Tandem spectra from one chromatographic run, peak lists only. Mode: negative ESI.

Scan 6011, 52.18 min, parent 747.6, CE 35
687.7=100; 685.2=8; 690.3=6; 513.6=6; 711.0=6;
651.6=5; 729.8=5; 660.2=4; 703.5=3

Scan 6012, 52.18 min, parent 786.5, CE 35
700.5=100; 701.6=60; 699.7=24; 420.2=14; 419.4=9;
417.5=7; 283.2=6; 418.3=5; 438.4=5; 282.3=3;
713.9=3; 285.5=3

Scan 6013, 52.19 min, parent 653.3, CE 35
329.3=100; 491.3=63; 473.3=33; 635.3=30; 553.3=25;
631.5=14; 593.5=12; 365.3=10; 430.9=10; 403.7=9;
401.3=8; 517.3=8; 615.8=8; 560.9=7

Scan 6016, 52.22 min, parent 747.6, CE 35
687.7=100; 732.1=7; 550.3=4; 725.1=3

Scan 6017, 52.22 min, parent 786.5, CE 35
700.5=100; 701.5=41; 699.9=22; 420.3=13; 419.5=11;
418.5=9; 283.2=6; 284.1=5; 770.3=4; 417.2=4;
438.5=3; 415.3=3

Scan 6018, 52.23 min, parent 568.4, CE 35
508.3=100; 549.9=11; 532.3=11; 522.2=7; 533.1=4;
551.1=4; 464.2=3

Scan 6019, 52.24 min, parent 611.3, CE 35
515.3=100; 565.4=24; 592.4=21; 575.5=17; 317.1=17;
550.1=13; 495.1=12; 551.5=12; 340.0=11; 467.6=11;
579.3=11; 386.3=9; 484.4=8; 593.5=6

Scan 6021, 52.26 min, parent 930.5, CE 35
556.4=100; 912.6=62; 589.5=38; 702.5=31; 538.5=22;
461.4=21; 572.5=18; 328.3=17; 915.9=15; 485.3=13;
913.7=11; 340.3=10; 755.2=8; 704.5=8

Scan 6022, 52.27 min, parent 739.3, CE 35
585.4=100; 567.3=58; 397.2=13; 721.3=13; 559.6=12;
549.3=10; 505.5=9; 415.4=8; 703.2=8; 701.6=8;
521.1=7; 643.4=6; 672.4=5; 527.2=4

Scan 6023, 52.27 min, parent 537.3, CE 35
447.2=100; 477.0=86; 519.2=73; 501.3=51; 429.3=48;
441.5=46; 477.7=31; 444.8=26; 363.1=24; 493.4=23;
520.0=18; 309.0=16; 339.3=14; 459.5=13

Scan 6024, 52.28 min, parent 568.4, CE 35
508.3=100; 532.1=7; 551.3=5; 471.9=5; 546.8=4;
522.6=3

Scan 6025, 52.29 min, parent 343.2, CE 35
325.3=100; 229.1=43; 307.3=35; 237.1=13; 267.3=11;
209.2=11; 171.2=10; 259.3=9; 289.3=9; 249.2=8;
297.1=7; 299.2=7; 245.3=7; 271.1=7

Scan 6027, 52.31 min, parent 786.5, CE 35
699.4=100; 419.3=10; 417.4=7; 283.4=5; 415.3=4;
437.3=3; 281.3=3

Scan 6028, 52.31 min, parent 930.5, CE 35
556.4=100; 912.5=79; 461.3=34; 589.5=22; 908.1=20;
572.5=18; 328.3=17; 702.5=17; 538.4=16; 458.3=10;
799.3=10; 658.6=8; 913.6=7; 357.1=7

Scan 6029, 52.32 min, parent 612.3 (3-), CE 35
552.4=100; 548.1=19; 410.3=10; 466.3=8; 595.0=5;
574.3=4; 565.9=4; 531.4=3

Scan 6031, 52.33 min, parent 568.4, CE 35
508.4=100; 412.0=4; 549.7=4

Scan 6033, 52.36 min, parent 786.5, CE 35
699.4=100; 419.3=11; 417.3=8; 283.4=6; 437.3=4

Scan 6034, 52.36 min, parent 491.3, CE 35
329.3=100; 311.4=39; 313.4=25; 293.3=19; 211.2=18;
473.4=14; 431.3=4

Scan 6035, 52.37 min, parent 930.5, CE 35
556.4=100; 572.4=49; 912.6=37; 589.4=33; 702.6=25;
461.4=20; 755.5=14; 703.6=13; 485.3=11; 357.3=10;
538.3=9; 913.7=9; 310.0=8; 728.4=8

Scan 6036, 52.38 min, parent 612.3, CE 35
552.3=100; 566.5=11; 466.2=11; 548.3=7; 410.3=5;
594.2=4; 565.8=4

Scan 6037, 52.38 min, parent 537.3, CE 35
447.0=100; 477.2=91; 429.2=56; 501.0=47; 519.2=43;
491.3=41; 493.4=25; 363.2=15; 242.3=14; 312.3=12;
391.3=11; 353.3=10; 499.4=10; 501.9=8

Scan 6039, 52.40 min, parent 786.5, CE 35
699.5=100; 419.3=15; 417.2=9; 283.5=6; 437.3=4;
415.3=3

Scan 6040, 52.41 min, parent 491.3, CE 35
329.3=100; 313.3=35; 311.3=26; 293.3=18; 211.2=16;
473.4=13; 391.4=4

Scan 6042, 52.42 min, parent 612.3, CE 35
552.4=100; 466.3=11; 566.3=10; 576.0=8; 548.2=8;
594.3=5; 410.3=5; 381.4=3

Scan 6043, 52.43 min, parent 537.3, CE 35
447.2=100; 519.2=83; 477.2=63; 501.2=43; 459.3=33;
429.4=17; 499.2=14; 491.0=14; 418.5=12; 509.8=10;
502.0=10; 483.4=8; 366.3=8; 493.4=8

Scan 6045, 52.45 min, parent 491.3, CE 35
329.3=100; 313.3=35; 311.3=26; 211.2=17; 293.3=14;
473.4=8; 391.4=4

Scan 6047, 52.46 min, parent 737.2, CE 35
405.3=100; 691.4=98; 431.3=82; 701.6=78; 648.5=66;
586.3=56; 719.1=55; 521.3=54; 568.4=46; 690.6=44;
723.0=39; 560.3=38; 677.3=33; 625.6=30

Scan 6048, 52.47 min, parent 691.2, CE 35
545.2=100; 527.2=48; 673.2=48; 555.0=41; 565.2=38;
419.2=37; 509.1=25; 271.2=23; 537.2=19; 391.2=14;
255.4=14; 672.5=12; 653.5=11; 645.2=10

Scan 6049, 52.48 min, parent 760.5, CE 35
673.4=100; 419.3=9; 724.4=6; 417.5=5; 714.9=4;
634.4=4; 730.1=3

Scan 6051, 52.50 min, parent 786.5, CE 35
699.5=100; 700.4=90; 419.4=20; 417.3=12; 281.2=7;
420.4=6; 283.3=5; 437.3=3

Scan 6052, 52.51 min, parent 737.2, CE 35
656.4=100; 718.6=65; 719.6=63; 359.4=21; 690.3=20;
565.7=19; 602.4=18; 714.6=17; 696.9=17; 503.4=16;
700.9=16; 693.4=16; 518.6=14; 443.4=13

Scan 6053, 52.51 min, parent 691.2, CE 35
527.3=100; 419.1=99; 545.3=95; 565.1=85; 555.2=50;
271.1=42; 673.1=36; 391.2=35; 537.2=24; 255.1=15;
366.8=15; 227.2=12; 649.2=11; 573.0=10

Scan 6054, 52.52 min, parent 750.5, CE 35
690.5=100; 704.2=4; 714.1=4; 732.1=3; 720.7=3

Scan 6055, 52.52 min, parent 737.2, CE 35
687.4=100; 722.8=51; 701.2=38; 462.8=33; 621.2=28;
694.9=27; 497.5=24; 702.4=23; 707.5=23; 359.3=23;
676.2=23; 567.5=21; 679.7=20; 684.7=18

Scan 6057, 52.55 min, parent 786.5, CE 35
699.4=100; 700.5=71; 419.4=14; 417.3=8; 418.3=5;
437.4=4; 283.4=4; 420.5=4; 281.3=4; 415.3=3

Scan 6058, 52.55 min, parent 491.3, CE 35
329.3=100; 330.3=66; 313.3=39; 311.2=32; 314.3=26;
312.3=24; 211.1=24; 293.2=17; 456.2=12; 294.1=12;
212.2=10; 473.5=9; 474.2=7; 391.4=4

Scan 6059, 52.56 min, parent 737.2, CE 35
431.3=100; 698.4=56; 413.2=55; 715.3=40; 501.4=38;
718.5=37; 638.9=36; 700.8=33; 332.3=31; 631.6=31;
455.6=26; 730.1=23; 719.1=22; 487.3=22

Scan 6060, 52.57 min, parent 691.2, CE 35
565.3=100; 545.2=86; 527.3=48; 419.2=47; 673.1=39;
555.2=23; 391.2=21; 271.2=17; 537.1=16; 273.1=13;
437.3=11; 509.3=10; 445.0=10; 255.1=9

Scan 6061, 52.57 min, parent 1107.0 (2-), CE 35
1085.2=100; 1063.3=25; 1054.3=4; 1076.5=3

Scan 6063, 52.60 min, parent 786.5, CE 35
700.4=100; 699.5=93; 419.3=15; 417.3=12; 283.4=10;
420.4=6; 698.8=5; 418.2=4; 281.4=3; 437.6=3

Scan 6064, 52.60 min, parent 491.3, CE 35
330.3=100; 329.2=86; 311.3=33; 313.3=30; 314.3=28;
312.4=18; 211.1=17; 294.2=16; 456.2=15; 293.3=14;
474.3=14; 212.2=8; 473.3=7; 391.5=6

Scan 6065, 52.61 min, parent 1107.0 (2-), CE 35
1085.0=100; 1063.0=26; 1076.0=8

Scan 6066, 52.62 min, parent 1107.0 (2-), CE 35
1085.2=100; 1063.6=16; 1062.9=15; 1076.3=12; 1054.2=3

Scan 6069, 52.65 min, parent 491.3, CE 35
329.3=100; 330.3=86; 456.2=33; 314.4=26; 311.3=24;
293.3=20; 312.3=19; 313.4=16; 474.4=15; 294.2=14;
211.1=13; 473.4=11; 212.1=9; 446.1=7

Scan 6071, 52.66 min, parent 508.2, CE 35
448.3=100; 462.3=20; 311.3=6; 283.2=5; 472.1=3

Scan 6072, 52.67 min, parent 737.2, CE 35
687.5=100; 722.9=68; 728.9=60; 359.4=41; 447.2=34;
556.2=28; 710.6=27; 688.4=25; 612.1=24; 677.9=22;
602.4=20; 461.1=19; 468.5=18; 705.7=18

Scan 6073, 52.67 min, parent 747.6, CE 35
687.8=100; 724.8=4; 729.9=4; 717.1=3

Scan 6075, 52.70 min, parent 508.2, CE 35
448.2=100; 462.3=18; 311.2=9

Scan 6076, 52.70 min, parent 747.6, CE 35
687.7=100; 687.1=13; 730.3=4

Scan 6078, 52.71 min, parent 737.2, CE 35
687.5=100; 467.4=48; 702.2=31; 284.3=29; 561.4=29;
462.6=28; 431.3=24; 689.6=23; 658.0=22; 555.2=18;
461.3=16; 662.3=16; 221.3=15; 419.1=15

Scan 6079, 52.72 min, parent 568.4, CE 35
508.4=100; 532.0=9; 550.1=5; 488.4=3

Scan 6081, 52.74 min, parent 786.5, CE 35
699.5=100; 419.3=12; 417.4=9; 283.3=6; 698.9=6

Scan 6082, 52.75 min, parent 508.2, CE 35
448.3=100; 462.3=16; 311.3=13; 283.4=4

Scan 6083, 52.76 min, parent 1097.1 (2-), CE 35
1075.1=100; 1053.0=45; 1053.7=13

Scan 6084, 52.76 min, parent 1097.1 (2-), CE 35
1990.9=100; 1075.0=42; 1053.1=20

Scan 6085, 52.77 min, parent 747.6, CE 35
687.6=100; 711.3=3

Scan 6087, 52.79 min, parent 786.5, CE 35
699.4=100; 419.4=11; 417.3=8; 283.4=5; 281.3=4

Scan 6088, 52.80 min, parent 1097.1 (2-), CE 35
1075.0=100; 1053.2=72; 1075.6=26

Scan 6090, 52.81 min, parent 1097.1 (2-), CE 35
1075.0=100; 1053.1=50

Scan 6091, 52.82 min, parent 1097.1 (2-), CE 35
1075.5=100; 1053.6=52

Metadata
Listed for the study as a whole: food metagenome, blank sample
MS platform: LTQ-FT (Thermo Fisher Scientific)
Sample: food: Bread; organism: food metagenome
Data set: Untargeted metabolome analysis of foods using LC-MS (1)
